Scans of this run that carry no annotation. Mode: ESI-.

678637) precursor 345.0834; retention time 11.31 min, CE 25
ms2 <- data.frame(masses = c(119.0146, 120.0139, 145.0482, 159.0942, 171.0547, 211.0573, 218.0907, 237.0530, 245.0931, 248.9671, 251.0377, 253.0333, 254.0369, 285.9777, 291.0951, 298.0078, 303.1141, 345.0850),
  heights = c(100, 18, 14, 12, 12, 12, 14, 13, 25, 11, 11, 40, 16, 14, 11, 14, 24, 43))

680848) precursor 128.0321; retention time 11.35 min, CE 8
ms2 <- data.frame(masses = c(122.9392, 128.0317),
  heights = c(10, 100))

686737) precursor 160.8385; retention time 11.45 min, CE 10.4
ms2 <- data.frame(masses = c(118.0196, 118.9898, 119.0366, 160.8379),
  heights = c(7, 7, 7, 100))

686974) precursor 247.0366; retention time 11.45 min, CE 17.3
ms2 <- data.frame(masses = c(107.0278, 119.0138, 176.0345, 191.0337, 192.9585, 220.0284, 228.9807),
  heights = c(43, 79, 37, 49, 100, 37, 64))

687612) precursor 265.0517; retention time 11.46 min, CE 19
ms2 <- data.frame(masses = c(111.0056, 112.0092),
  heights = c(100, 6))

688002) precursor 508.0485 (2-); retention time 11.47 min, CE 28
ms2 <- data.frame(masses = c(118.0247, 229.0837, 309.5146, 311.4460, 399.5704, 420.0731, 420.5691, 421.0737, 457.0444, 796.1406, 797.1315, 811.1370, 812.1357, 813.1466, 839.9769, 840.1379, 841.1377, 842.1458),
  heights = c(7, 11, 9, 10, 7, 37, 38, 10, 7, 7, 7, 14, 15, 7, 7, 100, 54, 18))

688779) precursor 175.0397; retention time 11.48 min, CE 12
ms2 <- data.frame(masses = c(101.0035, 102.9824, 106.0040, 119.0139, 120.0207, 130.9614, 132.9907, 133.0084, 134.9746, 136.9332, 137.9327, 138.9287, 143.0132, 154.9406, 156.9391, 158.9799, 175.0403),
  heights = c(39, 11, 3, 29, 11, 20, 10, 6, 7, 40, 5, 28, 11, 11, 17, 5, 100))

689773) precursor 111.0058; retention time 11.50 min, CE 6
ms2 <- data.frame(masses = c(110.9666, 111.0057),
  heights = c(60, 100))

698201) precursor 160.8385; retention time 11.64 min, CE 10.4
ms2 <- data.frame(masses = c(105.5277, 119.0312, 160.8390),
  heights = c(4, 14, 100))

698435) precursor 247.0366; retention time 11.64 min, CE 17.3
ms2 <- data.frame(masses = c(108.0000, 136.9336, 150.9787, 157.0758, 162.0192, 175.0396, 178.0032, 214.9106, 214.9780),
  heights = c(85, 43, 100, 63, 33, 37, 74, 61, 44))

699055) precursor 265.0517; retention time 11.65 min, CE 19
ms2 <- data.frame(masses = c(111.0057, 112.0090),
  heights = c(100, 5))

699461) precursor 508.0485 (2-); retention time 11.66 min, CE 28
ms2 <- data.frame(masses = c(254.9701, 366.9481, 394.5994, 420.0697, 420.5247, 420.5670, 421.0711, 602.0847, 767.0948, 796.1487, 812.1409, 839.1298, 840.0018, 840.1387, 841.0558, 841.1415, 842.0938, 842.1453),
  heights = c(5, 5, 7, 35, 8, 20, 9, 5, 5, 9, 7, 8, 5, 100, 10, 57, 6, 16))

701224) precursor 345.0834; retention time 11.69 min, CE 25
ms2 <- data.frame(masses = c(101.0558, 107.0212, 118.0245, 119.0136, 121.0201, 129.0793, 137.0164, 145.0446, 182.9872, 186.0854, 211.0570, 225.0149, 229.0334, 238.0487, 239.0271, 245.0932, 253.0335, 345.0824),
  heights = c(23, 16, 21, 86, 13, 13, 21, 28, 17, 14, 20, 15, 24, 16, 14, 22, 29, 100))

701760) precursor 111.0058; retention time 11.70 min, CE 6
ms2 <- data.frame(masses = c(111.0084),
  heights = c(100))

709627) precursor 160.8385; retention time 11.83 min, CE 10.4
ms2 <- data.frame(masses = c(118.0280, 119.7176, 160.8370),
  heights = c(16, 7, 100))

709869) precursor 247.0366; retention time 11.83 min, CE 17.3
ms2 <- data.frame(masses = c(127.0348, 170.8635, 173.0323, 175.0183, 185.0751),
  heights = c(96, 25, 89, 100, 30))

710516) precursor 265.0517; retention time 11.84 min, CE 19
ms2 <- data.frame(masses = c(111.0058, 112.0092, 119.0062),
  heights = c(100, 7, 4))

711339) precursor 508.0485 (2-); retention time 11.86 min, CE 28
ms2 <- data.frame(masses = c(337.6229, 346.0567, 366.1810, 384.5353, 419.5638, 420.0355, 420.5695, 428.0627, 784.1124, 796.1482, 811.1388, 813.1324, 839.1394, 840.0546, 840.1392, 841.1427, 842.1470, 843.1393),
  heights = c(7, 7, 11, 6, 12, 7, 16, 7, 7, 23, 8, 7, 8, 19, 100, 80, 28, 6))

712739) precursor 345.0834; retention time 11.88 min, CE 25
ms2 <- data.frame(masses = c(101.0059, 101.0586, 107.0246, 118.9919, 119.0141, 120.0177, 121.0280, 165.0562, 225.0601, 245.0928, 248.9624, 253.0286, 256.0164, 259.0787, 263.1069, 284.1404, 324.9733, 345.0830),
  heights = c(11, 26, 9, 18, 100, 31, 23, 9, 11, 19, 14, 37, 12, 10, 10, 11, 9, 61))

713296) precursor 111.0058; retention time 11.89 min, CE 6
ms2 <- data.frame(masses = c(110.9800, 111.0057),
  heights = c(5, 100))

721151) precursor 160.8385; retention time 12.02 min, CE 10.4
ms2 <- data.frame(masses = c(118.0283, 146.9035, 160.8389),
  heights = c(43, 35, 100))

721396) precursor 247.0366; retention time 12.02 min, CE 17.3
ms2 <- data.frame(masses = c(119.0100, 150.0357, 154.9812, 155.1008, 190.0292, 228.8964),
  heights = c(80, 100, 43, 71, 42, 58))

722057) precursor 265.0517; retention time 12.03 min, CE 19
ms2 <- data.frame(masses = c(111.0057, 112.0092),
  heights = c(100, 11))

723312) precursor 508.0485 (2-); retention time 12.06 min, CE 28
ms2 <- data.frame(masses = c(118.0242, 134.0195, 309.5388, 371.0663, 406.0773, 406.5694, 407.0817, 420.0707, 420.5498, 420.5688, 796.1474, 811.1360, 812.1377, 840.1389, 841.0687, 841.1418, 842.0742, 842.1462),
  heights = c(10, 7, 5, 5, 6, 5, 6, 41, 13, 14, 5, 7, 13, 100, 10, 50, 5, 23))

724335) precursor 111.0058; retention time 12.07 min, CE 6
ms2 <- data.frame(masses = c(110.9212, 111.0050),
  heights = c(35, 100))

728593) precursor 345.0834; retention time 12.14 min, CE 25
ms2 <- data.frame(masses = c(110.9980, 115.0474, 119.0144, 145.0441, 174.0552, 182.0179, 193.0216, 194.9906, 195.9821, 219.0834, 225.0368, 226.0445, 245.0823, 253.0345, 287.0249, 291.0963, 302.1091, 345.0831),
  heights = c(12, 17, 76, 18, 14, 18, 15, 11, 19, 12, 13, 21, 17, 73, 37, 14, 11, 100))

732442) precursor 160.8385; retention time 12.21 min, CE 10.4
ms2 <- data.frame(masses = c(160.8391),
  heights = c(100))

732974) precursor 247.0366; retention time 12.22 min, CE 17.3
ms2 <- data.frame(masses = c(103.0069, 111.0787, 162.0192, 175.0351, 176.9854, 188.0328, 192.9587, 215.9510),
  heights = c(21, 100, 53, 43, 33, 46, 20, 22))

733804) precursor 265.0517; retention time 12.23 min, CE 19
ms2 <- data.frame(masses = c(111.0059, 112.0080),
  heights = c(100, 4))

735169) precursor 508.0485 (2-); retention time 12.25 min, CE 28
ms2 <- data.frame(masses = c(120.9746, 280.0499, 360.5126, 398.0723, 405.5768, 406.0794, 406.5354, 419.5685, 420.0699, 420.5737, 798.1542, 811.0423, 811.1298, 812.1422, 839.1339, 840.1354, 841.1418, 842.1423),
  heights = c(12, 7, 7, 9, 7, 9, 9, 11, 48, 7, 9, 7, 19, 14, 17, 100, 60, 23))

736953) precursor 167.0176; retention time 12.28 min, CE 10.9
ms2 <- data.frame(masses = c(124.0123, 125.0212, 167.0169),
  heights = c(100, 6, 48))

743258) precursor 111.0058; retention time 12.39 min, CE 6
ms2 <- data.frame(masses = c(101.6630, 111.0062),
  heights = c(78, 100))

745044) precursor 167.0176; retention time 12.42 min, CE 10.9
ms2 <- data.frame(masses = c(107.0590, 123.9920, 124.0116, 125.0210, 167.0177),
  heights = c(11, 13, 73, 7, 100))

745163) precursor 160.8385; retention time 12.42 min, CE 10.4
ms2 <- data.frame(masses = c(160.8389),
  heights = c(100))

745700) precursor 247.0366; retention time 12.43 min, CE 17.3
ms2 <- data.frame(masses = c(114.0177, 154.9447, 171.9575, 175.0371, 175.0581, 176.0267, 176.0434, 180.0222, 186.9982, 202.0798, 228.9807),
  heights = c(16, 15, 100, 78, 38, 71, 24, 47, 54, 32, 34))

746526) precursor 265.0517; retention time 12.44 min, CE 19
ms2 <- data.frame(masses = c(111.0061, 112.0095, 113.0129),
  heights = c(100, 4, 6))

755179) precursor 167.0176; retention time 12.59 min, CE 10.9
ms2 <- data.frame(masses = c(124.0107, 125.0170, 150.9327, 167.0162),
  heights = c(100, 13, 20, 75))

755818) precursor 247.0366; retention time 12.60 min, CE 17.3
ms2 <- data.frame(masses = c(134.0394, 147.0039, 161.0191, 176.0407, 194.9432, 213.9454),
  heights = c(29, 71, 30, 86, 100, 29))

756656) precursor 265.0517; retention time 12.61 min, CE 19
ms2 <- data.frame(masses = c(111.0058, 112.0054),
  heights = c(100, 8))

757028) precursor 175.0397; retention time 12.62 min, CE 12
ms2 <- data.frame(masses = c(101.0032, 104.9996, 109.0081, 116.0362, 119.0133, 120.0134, 121.0011, 130.9612, 131.0332, 132.0393, 133.0337, 134.9731, 136.9332, 138.9286, 140.9934, 154.9436, 156.9415, 175.0402),
  heights = c(8, 4, 7, 1, 14, 7, 2, 4, 1, 6, 2, 11, 7, 10, 1, 1, 3, 100))

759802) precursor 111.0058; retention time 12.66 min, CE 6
ms2 <- data.frame(masses = c(110.9837, 111.0055),
  heights = c(12, 100))

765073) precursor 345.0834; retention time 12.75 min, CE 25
ms2 <- data.frame(masses = c(108.0428, 118.0123, 119.0147, 119.0257, 121.0128, 128.0410, 145.0025, 145.0446, 170.8911, 175.0266, 176.0425, 203.0442, 231.0772, 232.0734, 245.0917, 268.1407, 303.1036, 345.0846),
  heights = c(25, 13, 56, 23, 41, 21, 22, 18, 12, 14, 28, 18, 32, 20, 87, 14, 26, 100))

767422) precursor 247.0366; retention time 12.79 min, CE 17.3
ms2 <- data.frame(masses = c(108.0194, 129.9828, 175.0430, 210.9519),
  heights = c(98, 100, 26, 44))

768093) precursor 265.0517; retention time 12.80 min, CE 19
ms2 <- data.frame(masses = c(111.0059, 112.0090),
  heights = c(100, 7))

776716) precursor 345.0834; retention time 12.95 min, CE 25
ms2 <- data.frame(masses = c(101.0025, 116.9984, 119.0101, 150.0260, 183.0573, 205.1556, 209.0086, 214.0733, 227.0983, 237.0380, 245.0874, 246.1025, 248.9516, 253.0256, 254.0316, 258.9496, 284.9420, 345.0817),
  heights = c(29, 29, 100, 17, 16, 32, 26, 19, 31, 26, 25, 16, 17, 25, 49, 18, 17, 93))

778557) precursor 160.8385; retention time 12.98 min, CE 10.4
ms2 <- data.frame(masses = c(117.9575, 118.0207, 119.0271, 125.0251, 145.8924, 160.8381),
  heights = c(10, 8, 9, 14, 6, 100))

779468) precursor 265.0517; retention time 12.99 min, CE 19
ms2 <- data.frame(masses = c(111.0057, 112.0087),
  heights = c(100, 10))

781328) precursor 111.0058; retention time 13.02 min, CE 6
ms2 <- data.frame(masses = c(110.9841, 111.0054),
  heights = c(59, 100))

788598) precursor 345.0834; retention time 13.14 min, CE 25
ms2 <- data.frame(masses = c(115.0438, 118.0246, 119.0133, 145.0485, 161.0014, 168.0437, 172.0173, 208.8827, 212.0094, 224.0292, 230.8497, 245.0927, 253.0433, 284.1082, 291.0961, 292.0806, 313.1075, 345.0813),
  heights = c(14, 17, 41, 23, 20, 17, 12, 12, 11, 18, 17, 23, 58, 14, 29, 11, 12, 100))

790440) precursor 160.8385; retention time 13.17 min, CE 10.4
ms2 <- data.frame(masses = c(118.0282, 119.0345, 120.0417, 160.8382),
  heights = c(23, 9, 17, 100))

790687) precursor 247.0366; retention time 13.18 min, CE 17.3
ms2 <- data.frame(masses = c(134.0223, 134.9299, 161.9029, 175.0397, 176.0381, 226.9881),
  heights = c(33, 13, 100, 38, 60, 52))

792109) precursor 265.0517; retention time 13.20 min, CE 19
ms2 <- data.frame(masses = c(111.0059, 112.0076),
  heights = c(100, 9))

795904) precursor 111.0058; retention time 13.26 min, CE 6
ms2 <- data.frame(masses = c(111.0053),
  heights = c(100))

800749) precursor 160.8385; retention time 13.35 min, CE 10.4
ms2 <- data.frame(masses = c(118.0282, 119.0100, 160.8363),
  heights = c(14, 13, 100))

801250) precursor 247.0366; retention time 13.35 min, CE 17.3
ms2 <- data.frame(masses = c(101.0031, 129.0476, 134.0192, 154.0056, 155.9783, 187.0553, 190.1588, 192.9287, 205.0706, 208.0219, 210.9693),
  heights = c(100, 30, 48, 27, 12, 84, 47, 51, 81, 40, 52))

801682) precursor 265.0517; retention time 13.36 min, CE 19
ms2 <- data.frame(masses = c(111.0057, 112.0097, 113.0145, 173.0056),
  heights = c(100, 10, 4, 7))

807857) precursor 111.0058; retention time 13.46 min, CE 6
ms2 <- data.frame(masses = c(110.9980, 111.0478),
  heights = c(43, 100))

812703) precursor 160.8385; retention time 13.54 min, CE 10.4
ms2 <- data.frame(masses = c(118.0320, 119.1519, 147.8881, 160.8385),
  heights = c(30, 4, 12, 100))

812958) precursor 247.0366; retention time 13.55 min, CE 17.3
ms2 <- data.frame(masses = c(145.0567, 175.0100, 175.0396, 189.8073),
  heights = c(100, 91, 58, 61))

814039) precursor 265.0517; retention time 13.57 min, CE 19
ms2 <- data.frame(masses = c(111.0053, 112.0085),
  heights = c(100, 8))

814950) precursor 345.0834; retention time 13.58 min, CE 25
ms2 <- data.frame(masses = c(118.0320, 119.0123, 120.0187, 122.0298, 202.0372, 212.0804, 218.0185, 225.0408, 237.0380, 245.0926, 248.9677, 253.0063, 253.0393, 254.0191, 264.9289, 291.0957, 304.1097, 345.0786),
  heights = c(15, 95, 13, 15, 29, 15, 26, 22, 14, 79, 14, 15, 35, 28, 14, 19, 43, 100))

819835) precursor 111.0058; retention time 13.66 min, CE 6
ms2 <- data.frame(masses = c(111.0051),
  heights = c(100))

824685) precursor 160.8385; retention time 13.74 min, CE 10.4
ms2 <- data.frame(masses = c(117.0308, 118.0278, 119.0100, 160.8398),
  heights = c(8, 11, 5, 100))

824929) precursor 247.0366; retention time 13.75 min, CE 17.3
ms2 <- data.frame(masses = c(112.0718, 143.0132, 146.9995, 168.0262, 175.0378, 186.0471, 193.1571, 232.0097),
  heights = c(18, 100, 43, 71, 91, 80, 65, 83))

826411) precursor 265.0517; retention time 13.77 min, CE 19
ms2 <- data.frame(masses = c(111.0059, 112.0099),
  heights = c(100, 15))

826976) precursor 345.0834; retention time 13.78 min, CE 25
ms2 <- data.frame(masses = c(119.0134, 121.0093, 121.0273, 171.0729, 172.8847, 200.0999, 211.0573, 221.0005, 224.2267, 237.0116, 237.0327, 245.0872, 254.0318, 276.9818, 291.0996, 292.1012, 306.9702, 345.0826),
  heights = c(100, 28, 25, 10, 10, 8, 9, 10, 14, 11, 9, 16, 16, 20, 11, 18, 8, 60))

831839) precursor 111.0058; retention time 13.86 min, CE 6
ms2 <- data.frame(masses = c(110.9881, 111.0053),
  heights = c(46, 100))

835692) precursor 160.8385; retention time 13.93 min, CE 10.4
ms2 <- data.frame(masses = c(101.0233, 160.8374),
  heights = c(32, 100))

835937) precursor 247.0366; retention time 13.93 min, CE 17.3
ms2 <- data.frame(masses = c(124.9991, 138.9290, 143.0298, 146.0228, 173.0507, 192.9581, 206.0640),
  heights = c(40, 100, 66, 48, 30, 93, 33))

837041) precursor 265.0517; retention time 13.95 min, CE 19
ms2 <- data.frame(masses = c(111.0051, 112.0090, 113.0090),
  heights = c(100, 11, 4))

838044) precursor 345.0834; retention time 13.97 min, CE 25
ms2 <- data.frame(masses = c(108.0356, 119.0140, 154.9480, 168.0658, 169.0502, 172.1083, 177.9819, 211.0021, 212.0653, 246.0919, 253.0208, 255.0423, 284.9716, 286.9736, 291.0241, 291.0968, 330.9015, 345.0844),
  heights = c(12, 100, 16, 17, 14, 16, 21, 18, 13, 19, 37, 15, 15, 18, 13, 17, 19, 63))

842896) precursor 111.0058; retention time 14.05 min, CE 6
ms2 <- data.frame(masses = c(111.0058),
  heights = c(100))

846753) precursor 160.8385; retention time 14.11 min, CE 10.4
ms2 <- data.frame(masses = c(160.8401),
  heights = c(100))

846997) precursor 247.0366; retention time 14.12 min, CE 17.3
ms2 <- data.frame(masses = c(101.0209, 125.0796, 130.9774, 185.0511, 210.9662, 211.9690),
  heights = c(100, 25, 69, 27, 29, 74))

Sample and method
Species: Homo sapiens
Mass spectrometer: Agilent 6550 QTOF
Preparation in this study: Chloroform-methanol (2:1) extraction split into aqueous and organic fractions, reconstituted in methanol-water with reserpine internal standard; HILIC and RPLC on Agilent 6550 Q-TOF, positive and negative ionization.
Clinical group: unexplained infertility
Material: follicular fluid
Method: HILIC negative mode
This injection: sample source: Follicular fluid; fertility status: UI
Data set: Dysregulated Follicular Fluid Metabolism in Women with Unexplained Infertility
